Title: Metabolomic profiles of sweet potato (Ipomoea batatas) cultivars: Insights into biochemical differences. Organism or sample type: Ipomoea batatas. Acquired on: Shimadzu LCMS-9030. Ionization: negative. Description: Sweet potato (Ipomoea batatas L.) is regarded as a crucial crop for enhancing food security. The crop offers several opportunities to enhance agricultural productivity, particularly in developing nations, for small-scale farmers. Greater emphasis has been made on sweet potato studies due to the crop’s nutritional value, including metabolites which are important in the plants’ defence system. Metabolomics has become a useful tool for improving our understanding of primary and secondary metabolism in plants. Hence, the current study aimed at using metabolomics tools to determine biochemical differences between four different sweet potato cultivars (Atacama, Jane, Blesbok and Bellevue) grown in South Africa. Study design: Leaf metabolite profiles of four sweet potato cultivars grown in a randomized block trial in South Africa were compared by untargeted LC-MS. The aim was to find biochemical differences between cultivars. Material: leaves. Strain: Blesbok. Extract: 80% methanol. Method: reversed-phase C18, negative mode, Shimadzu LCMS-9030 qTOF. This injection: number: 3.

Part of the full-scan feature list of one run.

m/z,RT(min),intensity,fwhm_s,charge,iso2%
931.5337,7.81,1.9e3,8,1,-
582.1485,7.81,1.4e3,4,-,-
929.5179,7.81,9.9e2,3,-,-
547.4317,7.81,2.2e3,5,-,-
594.3975,7.81,1.1e3,4,1,-
384.1614,7.81,1.0e3,6,-,-
602.1820,7.81,9.7e2,4,-,-
647.2314,7.82,2.3e3,8,-,-
601.1871,7.82,1.7e3,16,-,-
374.1329,7.82,2.0e3,4,1,51
587.1705,7.82,1.4e3,7,-,-
449.8619,7.82,1.2e3,2,-,-
581.4139,7.82,1.2e3,6,-,-
403.1649,7.82,9.4e2,5,-,-
568.1504,7.82,2.8e3,14,-,-
550.1815,7.82,2.0e3,13,-,-
355.1586,7.82,1.9e3,6,-,-
280.1493,7.82,1.6e3,2,-,-
588.1798,7.82,1.6e3,21,-,-
615.1659,7.82,1.3e3,11,-,-
582.1548,7.82,9.7e2,4,-,-
995.5659,7.83,1.5e3,8,-,-
648.2332,7.83,9.8e2,9,-,-
608.0934,7.83,9.2e2,8,-,-
446.3427,7.83,9.0e2,2,-,-
448.8227,7.83,3.4e3,12,-,-
505.2105,7.83,1.6e3,29,-,-
421.3377,7.83,1.3e3,4,-,-
548.1003,7.83,1.0e3,1,-,-
547.4227,7.84,1.6e3,3,-,-
979.4414,7.84,1.1e3,11,-,-
572.1175,7.84,9.8e2,8,-,-
551.1781,7.84,9.3e2,6,-,-
449.9347,7.84,9.2e2,11,-,-
421.7358,7.84,1.6e3,3,-,-
985.4830,7.84,1.2e3,8,1,-
547.4571,7.84,1.1e3,1,-,-
421.5747,7.84,1.1e3,2,-,-
483.3976,7.84,3.4e3,1,-,-
449.3946,7.84,2.0e3,2,1,-
517.2460,7.84,1.0e3,24,-,-
996.5700,7.84,1.0e3,8,-,-
530.1754,7.85,3.6e3,8,1,-
447.0827,7.85,1.3e3,3,-,-
445.7342,7.85,1.1e3,2,-,-
567.2108,7.85,1.0e3,16,-,-
546.1774,7.85,2.3e3,4,-,-
895.6573,7.85,1.3e3,3,-,-
445.5772,7.85,1.1e3,3,-,-
569.1541,7.85,1.1e3,13,-,-
421.3316,7.85,9.6e2,4,-,-
448.6457,7.85,3.4e3,11,2,-
479.2992,7.85,2.0e3,16,-,-
978.4366,7.85,1.5e3,10,-,-
450.1375,7.85,1.3e3,13,-,-
483.4241,7.85,1.2e3,2,-,-
567.1547,7.86,2.3e3,14,-,-
563.1723,7.86,1.7e3,11,-,-
483.4090,7.86,1.5e3,1,-,-
653.3031,7.86,1.1e3,6,-,-
444.3633,7.86,1.1e3,1,-,-
447.6386,7.86,2.4e3,6,-,-
449.7783,7.86,1.2e3,9,-,-
445.4489,7.86,9.4e2,2,-,-
445.4170,7.86,9.3e2,3,-,-
422.3270,7.86,9.1e2,2,-,-
448.7657,7.87,3.4e3,16,-,-
449.5987,7.87,2.3e3,8,-,-
450.0684,7.87,1.6e3,12,-,-
898.5225,7.87,1.4e3,10,-,-
451.2568,7.87,1.3e3,11,-,-
547.4066,7.87,1.0e3,5,-,-
445.3271,7.87,1.0e3,6,-,-
564.1697,7.87,9.4e2,11,-,-
447.0706,7.87,9.3e2,4,-,-
448.9627,7.88,1.5e3,13,-,-
445.5424,7.88,1.4e3,2,-,-
421.8032,7.88,9.7e2,2,-,-
421.6221,7.88,9.4e2,3,-,-
448.8868,7.88,2.4e3,11,-,-
449.6311,7.88,2.0e3,17,-,-
449.5664,7.88,1.8e3,9,-,-
450.5183,7.88,1.1e3,3,-,-
448.7931,7.89,3.6e3,12,-,-
448.7407,7.89,3.4e3,19,-,-
184.9793,7.89,1.3e3,2,-,-
449.8308,7.89,1.2e3,11,-,-
449.9782,7.89,9.8e2,6,-,-
450.6168,7.89,9.6e2,12,-,-
445.2970,7.89,9.1e2,2,-,-
448.3650,7.89,3.3e3,5,1,-
449.1198,7.89,3.0e3,11,-,-
280.2365,7.89,2.9e3,11,-,-
448.4870,7.89,2.1e3,11,2,-
547.4416,7.89,1.3e3,3,-,-
450.5397,7.89,1.2e3,9,3,-
445.4057,7.89,1.1e3,3,-,-
449.3509,7.89,1.0e3,7,-,-
449.1656,7.90,3.0e3,9,-,-
448.5657,7.90,2.4e3,19,-,-
546.1827,7.90,1.9e3,7,-,-
449.7415,7.90,1.5e3,4,-,-
869.6506,7.90,1.4e3,3,-,-
449.7154,7.90,1.7e3,11,-,-
422.1775,7.90,1.7e3,10,-,-
445.1549,7.90,1.3e3,4,-,-
450.0355,7.90,1.1e3,11,-,-
449.0217,7.90,2.1e3,12,-,-
952.4221,7.90,1.5e3,9,1,-
448.9390,7.90,1.4e3,9,-,-
448.6188,7.91,3.5e3,19,-,-
449.6905,7.91,1.7e3,13,-,-
521.2782,7.91,1.2e3,1,-,-
422.1411,7.91,1.1e3,2,-,-
421.4441,7.91,9.4e2,4,-,-
448.6660,7.91,3.5e3,17,-,-
896.6745,7.91,1.2e3,3,-,-
445.6202,7.91,9.7e2,1,-,-
450.5902,7.91,9.4e2,18,-,-
449.0886,7.92,2.3e3,19,-,-
421.7738,7.92,1.6e3,3,-,-
445.3348,7.92,1.2e3,2,-,-
445.6499,7.92,9.5e2,2,-,-
447.8974,7.92,3.6e3,12,-,-
448.5132,7.92,3.1e3,20,-,-
449.6616,7.92,2.3e3,12,-,-
421.5822,7.92,1.7e3,3,-,-
991.4057,7.92,1.1e3,5,-,-
451.0209,7.92,9.4e2,12,-,-
447.4782,7.92,3.3e3,6,-,-
448.8564,7.92,2.9e3,12,-,-
422.3360,7.92,2.1e3,6,-,-
449.5171,7.92,1.6e3,20,-,-
422.9535,7.93,1.2e3,20,-,-
450.0048,7.93,1.1e3,10,-,-
449.5664,7.93,1.8e3,9,-,-
421.6251,7.93,1.2e3,16,-,-
449.3947,7.93,1.1e3,2,-,-
447.0346,7.93,9.8e2,2,-,-
423.4694,7.93,9.2e2,2,2,-
893.4875,7.94,2.1e3,19,-,-
447.2076,7.94,2.5e3,2,-,-
421.3477,7.94,2.2e3,4,-,-
450.1032,7.94,1.7e3,11,-,-
422.5112,7.94,1.6e3,21,-,-
449.5438,7.94,1.5e3,11,-,-
450.1708,7.94,1.0e3,12,-,-
449.9049,7.94,9.3e2,8,-,-
445.1722,7.95,9.2e2,3,-,-
523.1653,7.95,3.5e3,13,1,-
447.6205,7.95,2.9e3,10,-,-
447.1761,7.95,2.7e3,4,-,-
422.7320,7.95,2.0e3,6,-,-
519.1681,7.95,1.8e3,11,-,-
422.3445,7.95,1.4e3,2,-,-
421.6392,7.95,1.3e3,4,-,-
422.1467,7.95,1.2e3,4,-,-
421.3228,7.95,1.9e3,4,-,-
446.9260,7.95,1.1e3,2,-,-
449.8043,7.95,1.1e3,11,-,-
448.0193,7.96,1.7e3,2,-,-
449.3905,7.96,1.5e3,2,-,-
184.9814,7.96,1.3e3,5,-,-
421.5944,7.96,1.3e3,3,-,-
447.6380,7.96,2.5e3,10,-,-
422.3382,7.96,2.1e3,2,-,-
447.4840,7.96,1.3e3,3,-,-
421.7478,7.97,2.4e3,6,-,-
421.1428,7.97,1.1e3,1,-,-
448.4411,7.97,2.2e3,4,-,-
421.6987,7.98,1.4e3,2,-,-
913.5926,7.98,1.1e3,10,1,-
541.1394,7.98,1.2e3,12,-,-
423.6236,7.98,1.0e3,9,-,-
447.5485,7.99,2.0e3,2,-,-
448.1324,7.99,1.2e3,1,-,-
421.9131,7.99,1.1e3,2,-,-
540.1368,7.99,2.8e3,19,-,-
421.3541,7.99,1.7e3,1,-,-
422.0536,8.00,2.0e3,6,-,-
542.1353,8.00,1.5e3,11,1,-
423.0694,8.00,1.4e3,1,-,-
576.1788,8.01,1.0e3,14,-,-
951.5672,8.01,1.2e3,6,-,-
447.1660,8.02,2.3e3,2,-,-
421.9810,8.02,1.1e3,3,-,-
421.5795,8.02,9.6e2,1,-,-
136.8914,8.02,9.5e2,11,-,-
449.5961,8.02,1.8e3,4,-,-
422.5353,8.02,1.7e3,23,-,-
546.1745,8.02,1.3e3,10,-,-
964.4113,8.02,9.6e2,3,-,-
445.4718,8.02,9.5e2,2,-,-
447.1769,8.03,3.1e3,2,-,-
421.8572,8.03,2.1e3,4,-,-
449.3665,8.03,1.8e3,1,-,-
872.5060,8.03,1.5e3,6,-,-
311.1692,8.03,1.4e3,9,-,-
450.5202,8.03,1.2e3,2,2,-
280.1714,8.03,3.6e3,2,-,-
421.7986,8.03,3.1e3,3,-,-
421.6718,8.03,2.4e3,11,3,-
421.8819,8.03,1.5e3,1,-,-
738.5100,8.03,1.0e3,9,1,-
489.2801,8.03,9.5e2,4,-,-
421.9009,8.03,1.6e3,4,-,-
381.2322,8.03,1.6e3,6,-,-
445.5847,8.03,1.2e3,2,-,-
421.4139,8.03,1.0e3,10,-,-
450.4992,8.03,9.6e2,3,-,-
949.5679,8.04,2.2e3,6,1,-
895.6800,8.04,1.2e3,1,-,-
423.0191,8.04,1.2e3,22,-,-
422.1205,8.04,1.2e3,2,-,-
448.1394,8.04,3.1e3,2,-,-
422.0450,8.04,2.4e3,2,-,-
253.2175,8.04,1.6e3,16,-,-
447.4681,8.05,3.7e3,4,-,-
870.6537,8.05,1.2e3,3,-,-
551.1739,8.05,9.1e2,5,-,-
422.6326,8.05,1.6e3,21,-,-
422.1468,8.05,1.5e3,9,-,-
532.2294,8.05,9.7e2,10,-,-
895.6583,8.05,9.4e2,5,-,-
461.2684,8.06,3.5e3,5,-,-
449.3944,8.06,1.2e3,5,-,-
448.1327,8.06,1.4e3,1,-,-
422.6089,8.07,1.6e3,19,-,-
447.9427,8.07,3.3e3,21,-,-
422.0894,8.07,9.4e2,2,-,-
421.5652,8.08,2.0e3,8,-,-
447.7610,8.08,1.9e3,1,-,-
869.6470,8.08,1.1e3,6,-,-
448.0684,8.08,2.6e3,2,-,-
422.3427,8.08,2.2e3,8,-,-
462.2716,8.08,9.2e2,7,-,-
448.0900,8.08,2.5e3,2,-,-
449.5919,8.08,1.5e3,4,-,-
184.9792,8.08,1.2e3,1,-,-
422.4604,8.09,1.9e3,21,-,-
422.7607,8.09,1.7e3,17,-,-
422.0285,8.09,1.3e3,4,-,-
421.8655,8.09,1.3e3,2,-,-
423.0482,8.09,1.1e3,17,-,-
491.2325,8.09,1.1e3,2,-,-
421.7506,8.09,2.8e3,5,-,-
421.5378,8.09,2.5e3,6,-,-
447.5672,8.09,2.0e3,3,-,-
422.1202,8.09,1.5e3,5,-,-
422.3880,8.09,2.0e3,5,-,-
449.7400,8.09,1.2e3,9,-,-
422.8230,8.09,1.1e3,7,-,-
449.5996,8.09,1.1e3,3,-,-
489.2558,8.09,9.2e2,4,-,-
447.7767,8.10,2.9e3,3,-,-
422.6586,8.10,1.8e3,19,1,-
422.0744,8.10,1.3e3,3,3,-
479.2255,8.10,3.2e3,5,1,-
422.5886,8.10,1.7e3,7,2,-
421.7906,8.10,1.6e3,2,-,-
422.1959,8.10,1.4e3,2,-,-
424.2453,8.11,2.9e3,22,-,-
280.1753,8.11,1.8e3,2,-,-
421.6397,8.11,1.5e3,3,-,-
423.1496,8.11,9.3e2,15,-,-
422.0010,8.11,2.0e3,3,-,-
422.4865,8.11,1.8e3,18,-,-
303.2006,8.11,1.2e3,6,-,-
421.9495,8.11,2.1e3,3,-,-
447.6203,8.11,2.1e3,2,-,-
421.9784,8.11,2.0e3,2,-,-
481.2229,8.11,1.6e3,5,-,-
506.2146,8.11,1.1e3,17,-,-
421.6719,8.12,2.8e3,4,-,-
422.6814,8.12,2.5e3,5,-,-
421.8578,8.12,2.2e3,5,-,-
184.9773,8.12,1.1e3,3,-,-
422.7934,8.12,1.5e3,18,-,-
423.1205,8.12,1.2e3,17,-,-
422.5629,8.13,1.8e3,23,-,-
562.1646,8.13,1.4e3,8,-,-
421.8817,8.13,1.4e3,1,-,-
422.3618,8.13,3.0e3,22,-,-
504.1594,8.13,2.1e3,8,-,-
448.2225,8.13,1.4e3,2,-,-
422.1785,8.13,1.4e3,5,-,-
422.9866,8.13,1.1e3,23,-,-
423.4641,8.13,9.7e2,3,-,-
422.7056,8.14,1.8e3,15,-,-
422.8496,8.14,9.3e2,18,-,-
448.3799,8.15,2.9e3,4,-,-
448.7411,8.15,1.5e3,5,-,-
447.5292,8.15,1.4e3,3,-,-
448.1030,8.15,1.0e3,4,-,-
422.3863,8.15,2.1e3,4,-,-
134.8944,8.15,2.1e3,14,-,-
448.3596,8.15,1.7e3,1,-,-
422.1739,8.15,1.4e3,2,-,-
447.8839,8.16,1.6e3,1,-,-
421.8203,8.16,9.4e2,2,-,-
653.3028,8.16,3.1e3,7,-,-
519.2143,8.16,2.3e3,11,-,-
613.2448,8.16,1.4e3,8,-,-
421.5949,8.17,2.0e3,8,-,-
515.1211,8.17,1.6e3,14,-,-
659.2552,8.17,1.5e3,12,-,-
421.7891,8.17,2.4e3,1,-,-
421.6971,8.17,2.1e3,3,-,-
448.0523,8.17,9.6e2,4,-,-
447.6648,8.17,1.2e3,2,-,-
448.3470,8.17,1.2e3,2,-,-
447.8149,8.18,1.2e3,2,-,-
425.2526,8.18,9.4e2,4,-,-
654.3058,8.19,1.2e3,9,-,-
447.9767,8.19,9.7e2,7,-,-
421.7584,8.19,2.3e3,1,-,-
421.6382,8.19,1.2e3,1,-,-
421.7015,8.20,2.1e3,1,-,-
404.2898,8.20,1.0e3,7,-,-
447.6847,8.21,1.6e3,1,-,-
422.0740,8.21,1.6e3,2,-,-
421.7818,8.21,1.5e3,2,-,-
447.4902,8.21,1.5e3,1,3,-
541.1957,8.21,9.6e2,12,-,-
403.2862,8.21,3.1e3,7,-,-
479.1959,8.21,1.5e3,14,-,-
447.9345,8.21,1.2e3,2,-,-
447.5816,8.22,9.8e2,3,-,-
421.6178,8.22,1.3e3,1,-,-
567.2111,8.22,9.1e2,11,-,-
421.6721,8.22,2.1e3,3,-,-
421.4452,8.22,1.4e3,5,-,-
447.6070,8.22,1.2e3,3,-,-
447.4799,8.22,1.1e3,2,-,-
448.0271,8.22,1.1e3,2,-,-
421.9359,8.23,1.8e3,2,-,-
447.4693,8.23,1.7e3,3,3,-
575.1711,8.23,1.5e3,13,-,-
447.7761,8.23,1.4e3,2,-,-
421.8534,8.23,1.7e3,4,-,-
421.9985,8.23,1.8e3,2,-,-
422.7315,8.23,1.2e3,2,-,-
421.4667,8.24,1.5e3,2,-,-
447.4999,8.24,1.1e3,2,-,-
557.2122,8.24,2.1e3,15,1,-
422.1386,8.24,9.1e2,3,-,-
421.9142,8.25,1.1e3,1,-,-
422.1118,8.25,9.9e2,2,-,-
422.3843,8.26,1.2e3,2,-,-
447.4862,8.26,1.2e3,2,-,-
421.8064,8.26,1.1e3,2,-,-
421.5026,8.26,9.8e2,7,-,-
421.6173,8.26,9.4e2,2,-,-
447.3512,8.26,1.3e3,7,-,-
561.1550,8.26,9.3e2,11,-,-
421.7601,8.27,1.8e3,2,-,-
421.4313,8.27,9.7e2,3,-,-
447.8705,8.27,9.0e2,3,-,-
423.3773,8.27,2.7e3,3,-,-
421.5749,8.27,1.1e3,3,-,-
421.7160,8.27,2.6e3,1,-,-
421.8344,8.28,2.2e3,2,-,-
448.3746,8.28,1.5e3,2,-,-
422.1795,8.29,1.3e3,3,-,-
423.9783,8.29,1.0e3,2,-,-
423.9351,8.29,1.2e3,1,-,-
421.5179,8.29,1.3e3,2,-,-
423.6087,8.30,1.6e3,3,-,-
421.6885,8.30,1.1e3,1,-,-
423.7620,8.30,2.4e3,2,-,-
423.1795,8.30,1.4e3,3,-,-
845.4973,8.30,3.3e3,6,1,-
447.3837,8.30,2.9e3,2,-,-
421.5840,8.30,1.0e3,2,-,-
867.4793,8.31,3.5e3,6,1,-
447.3607,8.31,1.2e3,4,-,-
447.3917,8.31,1.7e3,4,-,-
421.1867,8.31,1.3e3,1,-,-
894.4985,8.31,8.9e2,7,-,-
423.6860,8.31,2.4e3,3,-,-
871.5092,8.31,2.4e3,8,-,-
423.8274,8.31,1.7e3,1,-,-
424.9187,8.31,9.0e2,2,-,-
424.7801,8.32,1.2e3,11,-,-
423.4298,8.32,1.2e3,7,-,-
425.0387,8.32,1.1e3,10,2,-
525.1794,8.33,1.9e3,10,-,-
424.4083,8.33,1.9e3,8,-,-
542.1514,8.33,9.6e2,6,-,-
424.8130,8.33,1.3e3,10,-,-
424.0980,8.33,2.1e3,2,-,-
256.1799,8.33,1.5e3,2,-,-
424.5045,8.33,1.4e3,11,-,-
423.4601,8.33,1.1e3,9,-,-
577.1864,8.34,1.9e3,11,-,-
425.0685,8.34,1.5e3,8,-,-
424.9734,8.34,1.0e3,11,-,-
423.5531,8.34,2.7e3,8,3,-
424.7245,8.34,1.6e3,7,2,-
423.9978,8.34,1.5e3,3,-,-
